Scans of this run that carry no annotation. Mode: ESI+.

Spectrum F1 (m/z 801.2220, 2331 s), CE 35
Abundant [over 50%]: 301.0477 | Low abundance [up to 10%]: 286.0888

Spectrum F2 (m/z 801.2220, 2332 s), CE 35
Abundant [over 50%]: 301.0836,302.1031 | Low abundance [up to 10%]: 286.0369,287.1440

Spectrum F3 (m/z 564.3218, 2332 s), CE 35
Abundant [over 50%]: 385.1859 | Low abundance [up to 10%]: 386.1711

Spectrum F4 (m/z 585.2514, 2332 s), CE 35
Abundant [over 50%]: 423.2145 | Less abundant [10 to 50%]: 395.2596 | Low abundance [up to 10%]: 363.3306,390.1495,424.3325,480.6616,523.3017,540.2597,566.5963,567.3422,568.2385

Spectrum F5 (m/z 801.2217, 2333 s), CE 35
Abundant [over 50%]: 301.0395 | Less abundant [10 to 50%]: 302.0797 | Low abundance [up to 10%]: 285.9882,287.1436

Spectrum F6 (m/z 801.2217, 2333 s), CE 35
Abundant [over 50%]: 301.0859,302.0734 | Less abundant [10 to 50%]: 303.0699 | Low abundance [up to 10%]: 286.0486,287.0624,288.0464

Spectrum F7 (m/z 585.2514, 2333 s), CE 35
Abundant [over 50%]: 423.2833 | Less abundant [10 to 50%]: 567.1632 | Low abundance [up to 10%]: 245.1384,395.1807,424.3126,493.5613,540.1708,541.1301

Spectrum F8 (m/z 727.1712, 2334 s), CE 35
Abundant [over 50%]: 317.0545,318.1823,480.1486 | Less abundant [10 to 50%]: 360.1154,479.0012,548.1457,566.0078 | Low abundance [up to 10%]: 302.1986,302.9736,359.1522,462.2095,547.1696,564.9097,710.1406

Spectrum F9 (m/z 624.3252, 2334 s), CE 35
Abundant [over 50%]: 410.0895 | Less abundant [10 to 50%]: 301.2090,409.2162,572.0358 | Low abundance [up to 10%]: 190.8497,191.9294,279.9360,367.0725,368.0920,463.2449,487.1389,535.9518,571.1849,607.2495

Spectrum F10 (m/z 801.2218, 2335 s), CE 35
Abundant [over 50%]: 301.0904,302.0535 | Less abundant [10 to 50%]: 303.1122 | Low abundance [up to 10%]: 286.1023,287.0852

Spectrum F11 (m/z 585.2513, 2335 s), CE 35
Abundant [over 50%]: 423.2017 | Less abundant [10 to 50%]: 395.2314 | Low abundance [up to 10%]: 359.0795,409.1930,424.3624,464.7982,540.8192,550.2775,566.6384,567.4450

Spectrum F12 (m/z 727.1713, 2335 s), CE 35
Abundant [over 50%]: 317.1307,318.1913,479.0584,480.1127 | Less abundant [10 to 50%]: 564.9886,565.9990 | Low abundance [up to 10%]: 359.0741,360.1449,547.0818,548.1166

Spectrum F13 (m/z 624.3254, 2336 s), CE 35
Abundant [over 50%]: 410.1290 | Less abundant [10 to 50%]: 301.0745,409.0847,571.9284 | Low abundance [up to 10%]: 190.9647,192.0418,235.0844,367.0895,368.0594,463.0931,535.8130,571.1169,607.1558

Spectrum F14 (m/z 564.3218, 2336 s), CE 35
Abundant [over 50%]: 386.2163 | Less abundant [10 to 50%]: 385.1931,387.1854

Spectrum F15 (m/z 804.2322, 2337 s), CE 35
Abundant [over 50%]: 301.1542,302.1451,303.0909 | Less abundant [10 to 50%]: 287.0789,304.0976 | Low abundance [up to 10%]: 286.0465,288.1096

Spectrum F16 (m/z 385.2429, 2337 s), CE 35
Abundant [over 50%]: 191.1821,265.1872,367.0412 | Less abundant [10 to 50%]: 131.1522,167.1239,176.9395,201.0659,240.9200,277.2826,297.1824,301.1909,308.9269,311.1140,322.7345,329.1645,341.6863,355.4171,368.2092

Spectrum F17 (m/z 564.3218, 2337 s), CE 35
Abundant [over 50%]: 385.2097,386.1893,387.1696

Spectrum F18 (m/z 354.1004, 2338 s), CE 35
Abundant [over 50%]: 280.2133,336.1771 | Less abundant [10 to 50%]: 317.3383,322.2245,326.7253,339.9682 | Low abundance [up to 10%]: 146.9128,200.9389,272.2115,278.9465,292.0893,298.2828,298.8889,312.0781,318.2576,324.0481,325.8666,337.8945

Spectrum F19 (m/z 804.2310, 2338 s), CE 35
Abundant [over 50%]: 301.0821,302.0941,303.0798 | Less abundant [10 to 50%]: 287.1097,304.1762 | Low abundance [up to 10%]: 258.0913,286.1052,288.1163

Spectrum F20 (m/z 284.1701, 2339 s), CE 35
Abundant [over 50%]: 267.0117

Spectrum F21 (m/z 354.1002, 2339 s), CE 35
Abundant [over 50%]: 280.1980,336.1077 | Less abundant [10 to 50%]: 294.0317,322.1852 | Low abundance [up to 10%]: 159.1255,209.7568,264.3236,278.9258,318.3220,337.1437,340.3389,344.3657

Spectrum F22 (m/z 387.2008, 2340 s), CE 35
Abundant [over 50%]: 225.1599 | Less abundant [10 to 50%]: 369.0791 | Low abundance [up to 10%]: 166.7972,203.0600,207.1134,210.9938,282.0652,298.7470,327.2215,329.3099,341.1690,343.3129,354.8041

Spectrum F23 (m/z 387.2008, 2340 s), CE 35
Abundant [over 50%]: 225.0234 | Less abundant [10 to 50%]: 167.1028,369.3047 | Low abundance [up to 10%]: 177.1404,192.9824,206.7834,210.9923,231.1373,265.9843,311.2009,313.2862,327.2208,341.2688,343.3764,351.2693,352.0334,357.2090,359.3896

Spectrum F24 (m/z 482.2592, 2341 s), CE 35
Abundant [over 50%]: 464.3279 | Less abundant [10 to 50%]: 295.1930,300.2697,318.1854,438.2532,446.1063,446.8245 | Low abundance [up to 10%]: 169.1460,274.2101,299.0785,333.1503,358.1671,395.2733,404.3802,411.0400,416.1567,456.8316,465.3716

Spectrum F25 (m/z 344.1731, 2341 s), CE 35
Abundant [over 50%]: 165.0231,326.2827,327.2505 | Less abundant [10 to 50%]: 147.0693,164.0303,172.1105,181.8822,239.1346,271.2211,281.0411,284.0984,296.9069,298.1295,309.2269,315.3267,325.3705,334.6679 | Low abundance [up to 10%]: 278.3306

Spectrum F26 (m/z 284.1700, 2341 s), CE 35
Abundant [over 50%]: 267.0433

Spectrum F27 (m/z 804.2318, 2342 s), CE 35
Abundant [over 50%]: 301.1002,302.0968,303.0742 | Less abundant [10 to 50%]: 304.2083 | Low abundance [up to 10%]: 286.0464,287.0887,288.1209

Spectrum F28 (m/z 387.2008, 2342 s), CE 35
Abundant [over 50%]: 225.1712,369.1756 | Less abundant [10 to 50%]: 167.1136,210.8939,340.7582,343.1707,351.3706 | Low abundance [up to 10%]: 202.1036,267.1212,301.2720,323.3193,325.3296,327.1537,333.3116,342.1594,355.2776,364.8105,366.2174

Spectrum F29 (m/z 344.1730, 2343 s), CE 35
Abundant [over 50%]: 165.0098,326.2373,327.2230 | Less abundant [10 to 50%]: 146.9586,182.0673,281.2380,298.2002,307.9853,315.2202,325.3333,335.2153 | Low abundance [up to 10%]: 180.0605,185.1737,189.0037,205.9052,268.2050,302.1356,308.9424

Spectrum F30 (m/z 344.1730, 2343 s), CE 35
Abundant [over 50%]: 329.0155 | Less abundant [10 to 50%]: 166.8217,328.3692 | Low abundance [up to 10%]: 162.8388,292.8140

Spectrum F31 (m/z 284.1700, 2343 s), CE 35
Abundant [over 50%]: 266.9854

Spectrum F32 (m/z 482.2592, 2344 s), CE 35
Abundant [over 50%]: 446.3451,447.1310,464.2841 | Less abundant [10 to 50%]: 267.1733,285.0270,297.0207,300.1886,314.8434,318.2310,333.0494,438.1627,465.0849 | Low abundance [up to 10%]: 171.9233,283.2753,295.0709,302.2473,381.4363,422.3033

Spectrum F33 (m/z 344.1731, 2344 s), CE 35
Abundant [over 50%]: 326.2086,327.1638 | Less abundant [10 to 50%]: 146.9366,165.0238,181.9659,240.2664,261.7641,272.0226,285.1128,298.2279,308.0782,309.1997,316.3133,325.3370,329.8328 | Low abundance [up to 10%]: 181.1453,281.2172,302.3278

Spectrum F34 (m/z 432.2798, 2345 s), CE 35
Abundant [over 50%]: 415.1906

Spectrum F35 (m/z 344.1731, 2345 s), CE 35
Abundant [over 50%]: 328.9330 | Less abundant [10 to 50%]: 328.3051 | Low abundance [up to 10%]: 162.8864,166.8726,292.9571

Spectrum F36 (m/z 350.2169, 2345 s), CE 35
Abundant [over 50%]: 332.2033

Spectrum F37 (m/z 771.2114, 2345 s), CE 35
Abundant [over 50%]: 301.0839 | Low abundance [up to 10%]: 228.9908,258.0397,271.0394,286.1383

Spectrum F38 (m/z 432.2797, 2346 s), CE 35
Abundant [over 50%]: 415.1928

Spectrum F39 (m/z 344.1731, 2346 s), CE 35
Abundant [over 50%]: 328.7824 | Low abundance [up to 10%]: 162.8393,167.0270,292.7756,328.0203

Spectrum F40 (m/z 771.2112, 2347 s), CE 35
Abundant [over 50%]: 301.0883 | Low abundance [up to 10%]: 258.1328,271.1297,286.1339

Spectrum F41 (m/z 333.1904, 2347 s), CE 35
Abundant [over 50%]: 279.0505,297.0535,315.1692 | Less abundant [10 to 50%]: 135.1470,144.9312,162.9224,243.1480,261.1209 | Low abundance [up to 10%]: 96.9930,109.0322,126.9362,189.2062,193.1161,207.0446,215.0648,225.2505,229.1373,249.1257

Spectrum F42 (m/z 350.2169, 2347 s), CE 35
Abundant [over 50%]: 332.1568

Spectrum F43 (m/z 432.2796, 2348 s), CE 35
Abundant [over 50%]: 415.1417

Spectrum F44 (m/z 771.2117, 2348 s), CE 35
Abundant [over 50%]: 301.0781 | Low abundance [up to 10%]: 258.1403,286.0985

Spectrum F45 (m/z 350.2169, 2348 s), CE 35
Abundant [over 50%]: 332.1675

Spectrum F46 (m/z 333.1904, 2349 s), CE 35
Abundant [over 50%]: 279.0828,297.0273,315.0104 | Less abundant [10 to 50%]: 135.0714,261.1543 | Low abundance [up to 10%]: 127.0137,144.8797,162.9869,193.1267,201.1702,243.1593,249.1421

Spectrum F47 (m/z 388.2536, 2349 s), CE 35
Abundant [over 50%]: 371.1366

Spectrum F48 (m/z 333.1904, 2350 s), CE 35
Abundant [over 50%]: 279.0717,297.0441,315.1066 | Less abundant [10 to 50%]: 135.1047,261.1791 | Low abundance [up to 10%]: 126.9184,144.9440,162.8966,193.1051,201.2038,219.1291,243.1846,249.1403

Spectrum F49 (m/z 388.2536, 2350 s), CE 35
Abundant [over 50%]: 371.1491

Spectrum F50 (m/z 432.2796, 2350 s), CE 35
Abundant [over 50%]: 416.1752 | Less abundant [10 to 50%]: 415.4434

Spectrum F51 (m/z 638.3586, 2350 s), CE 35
Abundant [over 50%]: 459.1194 | Less abundant [10 to 50%]: 385.1892

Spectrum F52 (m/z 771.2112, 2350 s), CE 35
Abundant [over 50%]: 301.0679,302.1178 | Less abundant [10 to 50%]: 286.1125 | Low abundance [up to 10%]: 229.0640,258.0512,268.0818

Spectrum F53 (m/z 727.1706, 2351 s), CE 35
Abundant [over 50%]: 317.1390,479.1003,547.2261 | Low abundance [up to 10%]: 548.3112,565.0839

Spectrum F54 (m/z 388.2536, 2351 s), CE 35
Abundant [over 50%]: 371.1762

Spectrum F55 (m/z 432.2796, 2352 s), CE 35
Abundant [over 50%]: 416.3116 | Less abundant [10 to 50%]: 415.3282

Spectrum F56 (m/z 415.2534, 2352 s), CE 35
Abundant [over 50%]: 133.0406,177.0311 | Less abundant [10 to 50%]: 221.0747,265.0287,283.2193,309.1188,327.2645,371.1424,397.2064 | Low abundance [up to 10%]: 174.9077,195.0851,239.2102,352.9473

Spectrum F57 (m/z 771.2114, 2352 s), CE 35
Abundant [over 50%]: 301.1522,302.1143 | Less abundant [10 to 50%]: 286.0726 | Low abundance [up to 10%]: 229.0140,258.0530

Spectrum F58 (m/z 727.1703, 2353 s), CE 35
Abundant [over 50%]: 317.0948,479.0598,547.1752 | Low abundance [up to 10%]: 548.2247,565.0936

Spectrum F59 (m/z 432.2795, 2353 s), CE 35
Abundant [over 50%]: 416.2373 | Less abundant [10 to 50%]: 415.3605

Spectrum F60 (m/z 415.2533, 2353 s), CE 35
Abundant [over 50%]: 132.9869,177.0566 | Less abundant [10 to 50%]: 221.1119,264.9836,309.0751,327.2161,371.1657,397.1810 | Low abundance [up to 10%]: 131.0132,174.9848,219.0137,239.1403,283.2055,353.0609

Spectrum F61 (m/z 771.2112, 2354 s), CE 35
Abundant [over 50%]: 301.0552,302.0729 | Less abundant [10 to 50%]: 286.0796 | Low abundance [up to 10%]: 229.0461,230.0781,258.0581,268.0648

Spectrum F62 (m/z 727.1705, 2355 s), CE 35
Abundant [over 50%]: 479.0876,547.1898 | Less abundant [10 to 50%]: 317.1880 | Low abundance [up to 10%]: 548.2884,565.0455

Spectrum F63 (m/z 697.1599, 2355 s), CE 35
Abundant [over 50%]: 287.1005,535.1031 | Less abundant [10 to 50%]: 449.2077 | Low abundance [up to 10%]: 317.1779,517.3255,565.1805,665.1754,678.2094,679.2110

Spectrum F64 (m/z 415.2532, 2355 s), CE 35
Abundant [over 50%]: 132.9284,176.9839 | Less abundant [10 to 50%]: 221.1143,265.0551,283.1667,309.0613,327.2015,371.2583,397.1360 | Low abundance [up to 10%]: 131.0307,175.0446,218.9041,223.2486,239.1980,353.0884

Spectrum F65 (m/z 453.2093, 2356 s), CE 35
Abundant [over 50%]: 409.0680,417.3050,434.0323,434.6755,435.3053 | Less abundant [10 to 50%]: 170.1374,289.2112,291.1094,296.7837,309.0912,318.1355,331.2570,346.1537,385.1432,388.8063,395.2518,400.1348,406.2215

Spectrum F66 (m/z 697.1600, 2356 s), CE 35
Abundant [over 50%]: 287.0893,535.0801 | Less abundant [10 to 50%]: 449.0891 | Low abundance [up to 10%]: 329.1873,517.0184,565.1635,678.2502,679.2321

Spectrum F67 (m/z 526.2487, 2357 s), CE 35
Abundant [over 50%]: 508.3397 | Less abundant [10 to 50%]: 364.2845,452.5504,466.9852,468.3394,482.2584,490.4603,491.2645,503.0566 | Low abundance [up to 10%]: 329.2609,333.2241,338.6721,344.3624,347.3259,392.3400,404.7287,436.1226,516.9384

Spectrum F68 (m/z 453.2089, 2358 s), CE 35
Abundant [over 50%]: 435.3650 | Less abundant [10 to 50%]: 165.0856,290.3477,291.2980,312.2102,334.1411,404.0745,417.2238,418.1220,434.2792,444.2283 | Low abundance [up to 10%]: 233.1238,253.2001,289.0699,301.1098,329.3243,392.0705,409.3515

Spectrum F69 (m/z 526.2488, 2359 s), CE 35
Abundant [over 50%]: 508.1733 | Less abundant [10 to 50%]: 329.1816,339.0729,364.2195,468.2520,476.2501,481.9200,490.5588,491.2963,509.1836 | Low abundance [up to 10%]: 267.0184,344.3323,355.0815,362.2772,467.3069,469.2397,472.4520,475.4022

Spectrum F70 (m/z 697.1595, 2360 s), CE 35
Abundant [over 50%]: 287.1368,535.0227,536.1312 | Less abundant [10 to 50%]: 288.1902,449.1711,565.2151,678.9344 | Low abundance [up to 10%]: 317.1425,329.1503,403.0923,431.2101,521.1530,566.4283,679.6495,680.4042

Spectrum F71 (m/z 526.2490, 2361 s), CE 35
Abundant [over 50%]: 508.0816 | Less abundant [10 to 50%]: 162.9279,196.9633,214.8746,338.8612,347.1357,363.0535,364.0723,436.4596,460.1453,466.7881,468.1859,482.2249,490.2543,491.1182,495.1005,509.3608 | Low abundance [up to 10%]: 473.2591

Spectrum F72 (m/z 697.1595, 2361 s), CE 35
Abundant [over 50%]: 287.2255,534.9769,537.0524,681.2109 | Less abundant [10 to 50%]: 211.1237,288.2835,403.0100,437.4211,451.0029,479.4317,522.5741,535.9362,567.2696,593.4800,611.1241,613.6780,631.2014,637.4277

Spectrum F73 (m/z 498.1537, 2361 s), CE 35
Abundant [over 50%]: 305.9653,352.0331 | Less abundant [10 to 50%]: 161.0617,176.9915,193.0804,231.1189,249.1169,251.0040,288.1058,368.9840,480.0191 | Low abundance [up to 10%]: 277.0837,423.0253,479.4111

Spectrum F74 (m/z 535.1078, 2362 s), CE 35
Abundant [over 50%]: 287.0675 | Less abundant [10 to 50%]: 449.0660

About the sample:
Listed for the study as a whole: Petroselinum crispum, blank sample
Instrument: LTQ-FT (Thermo Fisher Scientific)
Run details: organism: Petroselinum crispum; treatment: greenhouse grown; cultivar: Paramount; tissue: shoot
Title: LC-MS analysis of parsley
Accession: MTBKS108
